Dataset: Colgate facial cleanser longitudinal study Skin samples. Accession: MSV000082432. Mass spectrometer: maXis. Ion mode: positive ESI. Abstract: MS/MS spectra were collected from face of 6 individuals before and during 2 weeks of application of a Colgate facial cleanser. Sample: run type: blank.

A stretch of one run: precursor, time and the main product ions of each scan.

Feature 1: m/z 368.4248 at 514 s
368.4274:100 366.3007:10 111.0791:9 248.2246:9 365.2726:9 95.0877:9 349.2412:8 227.1345:8 288.0619:7 275.1641:7 237.1162:6 197.1521:6 295.1472:5 235.1286:4 255.1202:3

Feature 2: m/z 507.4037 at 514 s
507.4001:100 223.1279:90 505.3373:38 289.1779:24 176.1123:21 111.1141:19 505.4010:19 194.1619:17 271.1525:17 408.3146:16 161.0943:16 205.0789:15 221.0786:15 225.1678:15 223.1709:14 219.1085:14 422.3596:13 179.1130:13 207.1024:13 193.1170:12 477.3716:12 252.1965:12

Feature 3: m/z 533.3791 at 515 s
533.3809:100 531.3619:15 275.1273:6 95.0872:5 175.1363:5 126.0604:5 257.1677:5 247.1589:5 165.1307:5 233.1768:4 135.0742:4 530.4218:4 97.1045:4 177.0889:4 249.1115:4 299.2982:4 282.2762:3 530.3822:3 143.1072:3 250.1096:3 366.1204:3 408.3219:3

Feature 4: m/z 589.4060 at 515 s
589.4073:100 587.4170:40 587.3793:36 307.1963:33 431.3132:28 295.2196:20 260.2007:19 443.3687:19 87.0494:19 122.0311:17 187.1463:17 164.1165:17 332.1629:17 197.1364:16 467.3619:16 318.1613:15 203.0674:15 411.3562:15 222.1173:14 252.1714:14 133.1089:14 309.1748:13

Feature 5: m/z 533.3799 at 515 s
533.3805:100 531.3563:5 147.0404:4 181.1216:3 515.2901:3 173.1497:3 196.1093:3 251.1361:3 283.1869:3 159.1134:3 329.2565:3 407.3105:3 473.3136:2 415.3277:2 530.3820:2 498.3787:2 431.2822:2 117.0602:2 220.1391:2 175.1282:2 205.1632:2 282.2829:2

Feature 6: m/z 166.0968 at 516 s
166.0950:100 125.0689:21 124.9552:11 149.0717:11

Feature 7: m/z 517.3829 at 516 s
261.1515:100 515.3630:58 235.1311:37 162.9724:30 236.1385:29 515.3961:29 263.1601:26 376.3308:23 269.2737:22 217.1270:21 231.0932:20 237.1519:18 282.2225:18 458.3427:18 515.2642:18 245.1613:17 421.2653:17 163.1043:15 262.2495:14 417.1697:13 406.3474:13 292.2070:13

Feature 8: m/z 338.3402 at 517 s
338.3447:100 322.3195:16 336.2316:16 166.0457:13 83.0843:13 97.0652:12 225.1128:11 296.3041:9 321.3089:7 97.0992:4 225.1839:4

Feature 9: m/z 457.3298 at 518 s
457.3313:100 201.0905:19 455.3538:8 105.0748:8 93.0665:6 115.0748:6 95.0858:6 180.1099:6 455.3887:6 381.1948:5 159.1153:5 169.0976:5 203.1484:5 173.1319:5 438.3710:5 121.1039:5 137.0940:5 349.2861:5 97.0964:4 139.0180:4 179.1084:4 269.2312:3

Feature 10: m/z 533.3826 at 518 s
533.3772:100 531.3506:11 531.3126:5 282.2780:5 83.0515:4 147.1211:4 143.1068:4 530.3555:4 217.1949:3 221.1069:3 207.0992:3 135.0769:3 175.1151:3 229.0469:3 393.3222:3 283.2655:2 235.1593:2 318.7932:2 231.1345:2 252.1557:2 319.1928:2 230.1211:2

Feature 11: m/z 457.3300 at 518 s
457.3307:100 201.0905:31 97.0658:13 169.0927:12 135.1222:8 203.0867:7 326.2759:7 171.1041:7 437.3754:7 441.3603:7 159.1133:6 243.1442:6 229.1470:6 455.3302:6 343.2960:6 217.1253:6 455.3820:5 267.1938:5 145.0980:4 309.3180:4 365.2803:4 175.1131:4

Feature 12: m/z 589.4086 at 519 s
589.4095:100 587.3839:20 233.1071:13 587.4789:13 99.0557:12 235.1353:10 370.1522:10 515.4050:9 205.1261:9 259.1991:9 317.1797:8 157.1203:8 165.1653:7 291.1663:7 292.2310:7 587.3461:7 285.1158:7 571.4172:7 340.0819:6 269.1955:6 185.1294:6 189.1092:6

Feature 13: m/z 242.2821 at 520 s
242.2821:100 143.1115:15

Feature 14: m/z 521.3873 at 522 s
521.3822:100 519.4036:70 168.0927:36 149.0413:30 302.0579:30 236.1261:27 193.1176:27 255.1739:27 161.0986:26 162.1018:26 207.1429:24 361.3014:23 505.1024:23 173.1283:23 113.0585:22 179.1052:22 141.0855:21 473.2985:21 519.3453:21 85.0651:20 189.0892:20 345.9790:20

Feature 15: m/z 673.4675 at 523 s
673.4601:100 671.4825:39 671.4460:38 369.2234:36 417.2225:34 653.4969:34 165.0963:23 227.1276:23 317.1710:20 412.3586:19 233.1164:19 289.1882:18 117.0909:17 653.5348:15 370.2404:15 559.4347:14 245.1386:14 484.4158:14 125.0969:14 253.2099:14 115.0802:14 419.2347:14

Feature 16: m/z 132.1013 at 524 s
121.9650:100 132.1033:21

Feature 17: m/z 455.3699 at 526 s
143.0684:100 455.3675:92 437.3570:85 125.0598:38 191.0120:33 453.2847:29 116.0778:29 95.0817:28 127.0738:27 121.1030:24 97.0588:23 132.0994:23 126.0608:19 117.0980:19 367.2520:19 439.3648:19 409.3492:18 283.2415:18 285.2997:17 316.2401:17 453.4002:17 313.3099:16

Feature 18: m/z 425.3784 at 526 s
425.3842:100 135.1211:33 407.3618:30 119.0881:30 109.0981:28 163.1471:28 423.2151:22 132.0947:21 141.1636:20 191.1782:20 217.1981:20 121.1041:18 139.1105:18 259.2481:18 149.1344:18 218.1991:17 244.2137:17 215.1803:17 407.3949:17 177.1721:16 175.1161:16 271.2488:16

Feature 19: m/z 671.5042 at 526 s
671.4965:100 417.2258:95 518.3965:74 124.0860:72 227.1237:71 669.4371:60 652.4718:60 387.2330:59 157.1188:56 299.1613:55 411.3615:54 243.0999:52 415.3158:52 430.0846:52 141.0917:51 175.1333:50 259.1239:47 613.4340:46 653.5002:46 295.1903:45 654.5049:45 238.1424:44

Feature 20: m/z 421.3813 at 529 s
421.3825:100 127.1499:43 149.0211:36 109.1030:35 203.1778:26 218.1991:17 107.0889:16 177.1474:14 139.0797:14 229.1959:12 215.1777:12 345.2984:12 251.1286:12 217.1976:12 419.2680:12 309.2301:11 175.1560:11 187.1606:11 163.1433:9 124.0747:9 121.0987:9 179.0715:8

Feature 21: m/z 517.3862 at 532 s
517.3855:100 233.1146:53 235.1296:19 234.1163:12 515.3550:11 251.1239:7 175.1539:3 220.1727:3 501.3829:3 349.1228:3 167.1401:3 94.0734:3 119.0872:3 125.0821:3 221.1460:3 261.1395:3 262.1822:3 157.0666:2 201.1640:2 259.1365:2 159.1065:2 189.0877:2

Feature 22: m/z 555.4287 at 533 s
211.1318:100 275.1613:27 99.0411:24 299.1579:23 212.1329:18 175.1077:16 195.1416:13 193.1201:11 217.1392:11 113.0612:9 181.0821:9 280.1965:8 109.1026:8 537.4698:8 93.0678:7 115.0677:7 253.1603:7 279.1973:7 465.3929:7 161.0928:6 173.1520:6 296.2768:6

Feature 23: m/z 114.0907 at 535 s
114.0898:100 113.0677:14 113.8577:9 113.0403:9

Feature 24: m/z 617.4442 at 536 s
617.4385:100 411.3597:26 383.3703:17 412.3716:16 361.1934:15 189.1254:14 615.4261:14 615.4818:12 267.1670:11 393.3464:10 175.1169:10 361.2359:10 91.0543:8 111.1202:8 333.1620:8 363.2089:8 289.2159:8 149.0931:7 362.2337:7 429.3720:7 245.1981:7 261.1774:7

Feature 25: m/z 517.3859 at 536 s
235.1291:100 517.3909:82 515.3630:82 167.0958:31 217.1206:29 243.1754:29 253.1358:28 180.1287:27 349.2003:25 237.1459:25 403.2092:23 167.0745:22 211.1057:22 169.1228:20 282.1774:20 161.0976:18 363.1662:17 188.1463:17 305.2598:17 279.1749:16 477.2972:16 514.3926:15

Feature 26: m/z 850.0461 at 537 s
808.0041:100 850.0444:30 847.6550:10 809.0081:9 695.9813:7 173.1581:7 563.9584:6 261.1472:6 189.1302:6 451.9480:5 276.9699:5 411.9420:5 133.0790:5 583.9773:5 133.0957:5 543.9807:4 553.4116:4 225.9342:4 115.0804:4 675.9781:4 117.0920:4 209.1172:4

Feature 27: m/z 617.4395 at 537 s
617.4419:100 615.4753:12 412.3741:11 615.4359:10 411.3575:10 409.3479:7 119.0795:7 190.1183:7 346.2112:7 193.1192:6 167.0664:6 283.2444:6 137.0682:6 393.3741:6 362.2029:6 145.0937:6 270.1851:6 430.3905:6 191.1735:6 207.1355:6 331.1847:5 327.2762:5

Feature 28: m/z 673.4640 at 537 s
673.4651:100 671.4806:30 417.2263:28 419.2372:21 157.1265:20 412.3739:17 229.1588:15 101.0945:14 411.3643:13 227.1297:12 407.3072:11 233.1552:11 148.0855:10 186.1373:10 418.2286:10 371.2246:10 391.2614:10 177.1247:10 291.2176:10 389.2892:10 173.1315:9 175.1321:9

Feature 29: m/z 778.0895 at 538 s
693.9927:100 736.0367:37 694.9995:36 775.5318:29 778.0945:26 757.5392:23 776.5818:22 107.0903:19 325.2959:17 261.1743:17 449.9701:17 761.5585:17 297.0443:16 525.3987:16 327.9957:16 430.9345:16 373.1676:16 177.0952:15 736.0901:15 151.1463:15 202.0789:15 345.1961:15

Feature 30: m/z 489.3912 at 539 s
489.3937:100 205.1183:44 135.0791:21 319.1855:19 396.3121:17 191.0974:16 205.0815:15 97.0668:15 225.1099:15 407.3393:15 487.3653:15 487.3284:14 185.1280:14 182.0807:13 271.2299:12 206.1255:12 366.3110:11 207.1346:10 165.1612:10 276.9303:6 203.1344:3

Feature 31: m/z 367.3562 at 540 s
365.1389:100 123.1128:76 109.1002:74 365.2093:70 304.2469:65 365.3515:61 123.0847:59 243.0963:58 332.3366:54 155.1070:52 175.1324:47 252.1670:46 111.1143:36 191.1481:29 293.2024:12

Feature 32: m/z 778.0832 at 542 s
693.9989:100 778.0871:41 736.0447:29 87.0431:19 267.1640:15 775.5847:15 105.0675:14 775.5272:14 233.1759:13 261.1729:13 99.0442:12 239.1642:12 774.5468:11 695.0129:10 315.2054:10 490.2842:10 589.4259:10 757.5398:10 761.6060:10 503.3603:10 202.1697:10 258.1705:10

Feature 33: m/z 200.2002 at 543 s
200.1978:100 155.1075:9 183.1743:7 183.1250:5 88.0790:4

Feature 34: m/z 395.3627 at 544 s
395.3613:100 157.1023:9 185.1387:9 243.2001:8 149.1317:8 255.1954:8 393.3052:7 97.0988:7 137.1347:7 225.1340:7 349.1820:7 355.1918:7 375.2179:7 247.2385:6 228.1727:6 393.2263:6 213.1530:6 139.0708:6 377.3272:6 161.1300:6 151.1456:6 183.0984:6

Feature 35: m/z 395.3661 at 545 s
395.3612:100 159.1199:27 393.3416:15 99.0796:15 330.3169:14 99.0440:13 316.3026:12 297.2551:12 160.1168:12 336.1818:12 315.3014:12 277.1415:11 209.1194:10 393.1834:10 95.0826:10 301.2945:9 145.0986:9 197.2281:9 199.1634:9 151.0937:9 207.0203:9 177.0880:9

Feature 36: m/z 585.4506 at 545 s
411.3604:100 412.3630:22 279.1899:13 413.3784:9 301.1453:8 177.1086:8 583.4683:7 229.1639:7 567.4643:6 123.1164:6 213.1669:6 343.0844:6 347.2112:5 295.1946:5 559.4318:5 301.2157:5 401.2655:5 548.4092:5 397.3681:5 113.0971:5 246.1570:5 357.3028:5

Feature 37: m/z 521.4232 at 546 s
247.1728:100 137.0938:96 238.1843:94 173.1003:92 519.4068:88 98.0609:83 519.4349:81 165.1297:78 141.0932:77 135.1130:76 209.1347:73 151.1100:72 449.3166:72 299.0590:62 135.0797:60 239.0877:60 133.1004:58 281.1947:57 210.1246:53 518.3136:53 167.1058:52 164.9690:50

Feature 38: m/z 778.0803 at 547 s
693.9937:100 736.0319:31 694.9905:20 778.0835:20 429.9676:18 319.1869:15 235.1287:14 203.1244:14 776.5241:14 285.0057:14 561.9633:13 355.0676:13 179.1029:12 317.9260:12 225.0402:12 521.3502:11 121.0996:11 295.9405:11 482.3154:11 286.0073:10 351.2392:10 427.3547:10

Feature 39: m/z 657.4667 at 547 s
657.4631:100 401.2272:79 411.3597:59 655.4885:18 412.3637:17 655.4569:16 402.2271:13 399.2390:12 115.0716:11 403.2295:10 101.0612:10 162.0913:9 161.1320:8 147.1141:7 185.1430:7 251.1714:7 209.1132:7 124.0846:7 163.0989:7 283.1544:6 641.5131:6 153.0889:6

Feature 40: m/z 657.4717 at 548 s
411.3605:100 657.4746:92 401.2276:68 412.3636:38 402.2339:22 655.4889:14 655.4463:14 203.1253:9 362.2387:9 176.1387:7 227.1777:7 157.1190:6 175.1298:6 251.1833:6 173.1148:6 393.2961:6 233.1883:5 353.2210:5 380.2571:5 403.2249:5 413.3669:5 316.2661:5

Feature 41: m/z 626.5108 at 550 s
188.1301:100 170.1149:56 189.1338:33 345.2221:29 293.1729:26 173.0887:18 120.0900:17 371.2487:16 341.2392:15 273.1590:15 183.0964:14 285.2272:14 267.1606:14 417.3006:13 344.1951:13 439.3850:12 158.0839:12 368.3275:12 171.1172:12 163.1453:11 272.1773:11 271.2583:11

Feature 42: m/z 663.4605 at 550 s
663.4530:100 495.2666:73 439.2018:66 496.2653:42 607.3906:40 661.4963:39 327.0737:36 383.1423:34 552.3395:31 551.3303:30 440.2070:22 95.0869:21 251.1615:21 384.1458:18 251.0416:16 608.4086:16 187.1428:15 165.0932:15 205.1203:14 169.1157:14 255.2384:13 479.4043:13

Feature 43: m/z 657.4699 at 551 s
401.2338:100 657.4669:74 402.2254:19 363.2586:13 411.3593:12 655.4615:11 399.3723:10 412.3803:9 655.5123:8 107.0841:8 412.3587:8 370.2526:8 405.3415:7 203.1443:7 111.0775:7 101.0564:7 619.5214:7 148.1205:6 221.1498:6 337.2405:6 87.0392:6 118.0920:6

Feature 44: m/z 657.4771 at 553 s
657.4693:100 401.2302:81 402.2429:29 203.1296:25 411.3622:23 403.2542:20 412.3666:19 403.2264:18 127.1599:17 655.4874:17 400.2159:16 595.4714:15 231.1399:14 233.1702:14 399.2310:14 87.0482:13 113.0998:13 322.2259:13 467.3632:13 259.1582:13 268.1698:13 123.1158:12

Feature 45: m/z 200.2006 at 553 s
170.1059:100 175.9995:69

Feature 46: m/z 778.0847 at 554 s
693.9863:100 778.0751:30 449.9628:21 736.0327:21 177.1264:18 149.1053:16 183.1394:16 775.5399:16 227.1851:15 191.1458:14 193.1305:14 215.1643:13 175.1283:12 397.3571:11 775.5787:11 132.0873:10 533.3284:10 229.1171:10 95.0457:10 139.1124:10 347.2664:10 261.1843:10

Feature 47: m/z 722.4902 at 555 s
663.4526:100 495.2584:48 439.2014:43 664.4562:35 607.3862:29 551.3195:29 327.0772:28 496.2662:26 552.3354:26 383.1390:22 608.3893:16 440.2031:11 384.1402:8 279.1565:7 379.2437:7 685.4420:7 497.2754:7 665.4650:7 348.2300:6 720.5091:5 112.0744:5 375.2555:5

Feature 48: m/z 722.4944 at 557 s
663.4559:100 495.2667:53 383.1400:32 439.2072:28 607.3921:23 551.3358:22 664.4557:21 327.0763:16 496.2808:10 117.0926:9 157.1206:8 384.1406:8 552.3294:7 608.3922:6 608.4411:6 115.0753:5 665.4817:5 363.2170:5 440.2162:5 425.2503:4 99.0811:4 279.2229:4

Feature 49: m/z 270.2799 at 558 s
270.2817:100 233.1888:15 102.0567:15 149.1349:13 213.1082:13 233.1471:10 107.0779:8 169.1271:8 158.1282:3

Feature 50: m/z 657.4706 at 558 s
657.4687:100 401.2332:59 403.2443:27 377.2223:15 203.1255:13 291.2109:12 404.2536:11 279.1899:10 402.2386:10 149.0974:9 427.3468:9 209.1514:9 122.0968:9 401.1802:9 403.2812:9 380.2409:8 441.3804:8 642.3671:8 299.1773:7 363.2114:7 176.1301:7 203.1700:7

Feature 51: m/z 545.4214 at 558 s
545.4187:100 233.1135:33 234.1095:27 261.1422:19 115.1132:17 243.1720:17 291.1951:17 163.1168:15 149.0940:15 213.1612:15 289.1829:14 245.2002:12 417.3402:12 97.0653:12 289.2085:12 332.2287:11 195.1460:11 271.2480:11 467.3368:11 261.1873:10 270.2044:10 226.1767:10

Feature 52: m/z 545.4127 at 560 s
545.4124:100 261.1978:30 166.0779:28 213.1685:25 119.0817:22 331.2495:22 141.0870:19 236.1393:19 271.2104:15 225.1576:15 135.1182:14 529.3884:11 245.1557:11 542.3041:11 333.1559:10 508.4223:10 291.2313:9 234.1048:8 407.3666:8 189.0875:4

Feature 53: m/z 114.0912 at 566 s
114.0915:100 114.0323:19

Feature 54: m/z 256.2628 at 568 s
256.2647:100 181.1584:5

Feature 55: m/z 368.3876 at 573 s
368.3889:100 226.0880:15 171.0961:15 311.1458:14 189.9981:12 151.1082:11 349.1933:10 350.2970:10 257.2050:9 331.1873:8 191.1033:8 200.2015:6 265.8909:5

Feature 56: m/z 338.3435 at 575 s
110.0758:100 212.1575:86 220.1086:85 93.0686:73 163.1095:73 151.1203:61 275.1911:59 301.2125:57 184.2055:53 212.2015:26

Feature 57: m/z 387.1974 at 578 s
387.2020:100 385.2505:32 385.2788:29 229.1643:28 243.1356:25 341.1925:25 137.0832:23 99.0478:16 223.0593:14 327.0845:14 244.0380:12 360.2374:6 99.8723:4

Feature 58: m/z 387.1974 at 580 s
387.1949:100 139.1113:22 307.2108:21 125.0747:19 385.2585:18 151.0685:14 362.1521:14 142.0686:13 323.2152:11 339.3306:9 340.8513:4

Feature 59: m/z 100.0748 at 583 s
100.0756:100 92.9750:5

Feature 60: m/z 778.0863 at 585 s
693.9836:100 778.0844:53 736.0341:34 349.2523:21 119.0915:18 206.1377:16 217.1609:16 541.9557:14 293.2105:14 449.9497:14 297.9268:14 208.1007:13 195.1136:12 337.9472:12 327.9864:12 195.1361:12 351.2144:12 447.3199:12 427.9469:12 338.9241:12 774.5604:11 246.9137:11

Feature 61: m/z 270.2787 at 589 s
270.2813:100 211.1255:12 243.1893:10 229.1158:7 142.1281:7 165.1269:5

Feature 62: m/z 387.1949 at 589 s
387.1975:100 283.1369:22 372.2249:22 237.1523:21 370.1465:21 385.2661:19 129.0541:17 207.0314:16 183.1026:14 175.1102:13 203.0975:12 385.3544:12 305.2080:12 329.1931:8

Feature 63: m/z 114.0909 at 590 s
114.0906:100 90.9521:25
